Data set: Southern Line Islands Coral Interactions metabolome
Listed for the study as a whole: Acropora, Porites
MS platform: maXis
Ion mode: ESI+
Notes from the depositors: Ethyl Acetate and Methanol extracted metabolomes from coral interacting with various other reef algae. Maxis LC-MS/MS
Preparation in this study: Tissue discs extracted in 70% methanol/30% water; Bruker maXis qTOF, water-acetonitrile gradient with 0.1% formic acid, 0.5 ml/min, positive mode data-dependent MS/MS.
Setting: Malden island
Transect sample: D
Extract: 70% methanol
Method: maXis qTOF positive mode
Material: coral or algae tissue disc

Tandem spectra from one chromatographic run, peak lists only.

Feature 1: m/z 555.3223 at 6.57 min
289.153 = 100; 239.235 = 45; 313.269 = 38; 314.280 = 27; 507.264 = 20; 233.089 = 18; 445.295 = 17; 257.267 = 17; 257.243 = 16; 199.148 = 15; 405.301 = 14; 125.096 = 12; 339.162 = 12; 191.003 = 12; 319.195 = 12; 143.921 = 12; 292.205 = 11; 195.124 = 11; 293.207 = 11; 134.978 = 10; 261.190 = 10; 497.299 = 10

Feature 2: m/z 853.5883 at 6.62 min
853.584 = 100; 689.901 = 45; 168.967 = 36; 157.083 = 34; 131.066 = 34; 614.962 = 32; 543.305 = 31; 653.116 = 28; 462.217 = 25; 708.669 = 24; 510.380 = 24; 569.238 = 23; 435.241 = 22; 745.726 = 22; 309.226 = 22; 752.759 = 22; 757.320 = 22; 805.088 = 22; 808.259 = 22; 436.238 = 21; 464.312 = 21; 113.060 = 20

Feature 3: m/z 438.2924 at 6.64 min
438.288 = 100; 136.894 = 32; 139.035 = 31; 181.120 = 30; 225.055 = 30; 225.094 = 29; 318.688 = 29; 301.174 = 28; 175.844 = 27; 258.278 = 27; 435.252 = 27; 327.182 = 27; 379.214 = 27; 195.102 = 26; 319.253 = 25; 221.116 = 24; 278.141 = 23; 375.306 = 23; 141.087 = 22; 197.131 = 22; 193.080 = 22; 200.065 = 22

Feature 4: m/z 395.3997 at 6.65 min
121.101 = 100; 147.119 = 67; 298.874 = 66; 247.101 = 61; 184.995 = 55; 207.136 = 55; 247.185 = 55; 269.306 = 52; 230.153 = 51; 282.975 = 51; 140.142 = 50; 153.021 = 49; 167.106 = 48; 191.071 = 48; 257.137 = 48; 338.225 = 48; 131.086 = 47; 135.890 = 47; 109.025 = 46; 286.309 = 46; 109.098 = 44; 133.063 = 44

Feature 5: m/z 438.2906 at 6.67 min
438.290 = 100; 258.276 = 34; 248.124 = 26; 400.352 = 24; 293.162 = 24; 167.109 = 22; 171.003 = 21; 343.269 = 20; 333.127 = 20; 402.697 = 20; 109.104 = 19; 278.964 = 19; 343.380 = 19; 309.184 = 19; 183.172 = 17; 209.082 = 17; 227.117 = 17; 240.302 = 17; 290.144 = 17; 397.010 = 17; 139.075 = 17; 327.225 = 17

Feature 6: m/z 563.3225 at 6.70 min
563.320 = 100; 109.104 = 11; 217.109 = 9; 427.165 = 9; 504.274 = 9; 131.086 = 8; 123.079 = 8; 456.241 = 8; 377.928 = 8; 400.802 = 8; 488.981 = 8; 279.127 = 7; 258.268 = 7; 470.788 = 7; 560.879 = 7; 246.119 = 7; 338.748 = 7; 406.781 = 7; 418.253 = 7; 433.329 = 7; 458.079 = 7; 233.195 = 7

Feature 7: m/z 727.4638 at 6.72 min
727.460 = 100; 619.357 = 22; 287.796 = 21; 387.177 = 20; 394.183 = 19; 375.166 = 19; 490.382 = 19; 123.040 = 18; 252.289 = 18; 309.243 = 18; 311.147 = 18; 349.209 = 18; 514.787 = 18; 335.190 = 18; 419.188 = 18; 113.001 = 17; 621.335 = 17; 287.229 = 17; 528.803 = 17; 247.131 = 16; 381.266 = 16; 712.690 = 16

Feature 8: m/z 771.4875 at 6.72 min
771.485 = 100; 419.198 = 28; 737.989 = 27; 361.156 = 25; 407.187 = 24; 289.121 = 21; 339.192 = 21; 605.203 = 21; 728.971 = 21; 362.837 = 21; 217.139 = 19; 601.268 = 19; 456.351 = 19; 545.487 = 19; 517.359 = 18; 359.233 = 18; 408.195 = 18; 565.137 = 18; 462.289 = 17; 541.288 = 17; 591.150 = 17; 420.193 = 16

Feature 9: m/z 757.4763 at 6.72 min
757.471 = 100; 559.658 = 27; 391.182 = 26; 245.118 = 24; 393.184 = 23; 696.219 = 23; 184.070 = 22; 422.235 = 22; 495.171 = 22; 378.059 = 22; 427.309 = 22; 696.707 = 22; 243.941 = 21; 362.234 = 21; 486.239 = 21; 375.251 = 21; 380.245 = 21; 676.494 = 21; 581.233 = 20; 593.747 = 20; 617.387 = 20; 336.131 = 20

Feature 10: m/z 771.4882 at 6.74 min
771.487 = 100; 479.194 = 21; 175.072 = 19; 199.128 = 19; 291.233 = 19; 410.216 = 19; 347.678 = 19; 391.237 = 19; 666.268 = 18; 729.229 = 17; 273.220 = 16; 318.091 = 16; 602.244 = 16; 553.188 = 15; 138.065 = 15; 247.203 = 15; 372.246 = 14; 441.119 = 14; 717.037 = 14; 376.235 = 14; 438.244 = 14; 361.205 = 14

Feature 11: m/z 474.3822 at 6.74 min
236.148 = 100; 369.141 = 28; 370.849 = 21; 159.113 = 20; 123.042 = 20; 177.081 = 19; 417.240 = 19; 117.071 = 19; 185.140 = 19; 190.160 = 19; 157.098 = 18; 176.156 = 18; 349.157 = 17; 140.149 = 17; 189.165 = 17; 278.094 = 17; 388.176 = 17; 456.367 = 17; 133.071 = 16; 234.973 = 16; 162.115 = 16; 391.197 = 16

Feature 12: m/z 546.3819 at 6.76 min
546.381 = 100; 236.149 = 92; 457.291 = 78; 528.371 = 50; 237.146 = 31; 441.291 = 25; 184.070 = 23; 458.297 = 22; 529.369 = 21; 107.089 = 18; 419.247 = 18; 222.139 = 16; 275.165 = 16; 149.132 = 16; 486.388 = 16; 544.361 = 16; 417.252 = 15; 179.143 = 15; 198.132 = 15; 473.205 = 15; 347.196 = 15; 417.289 = 14
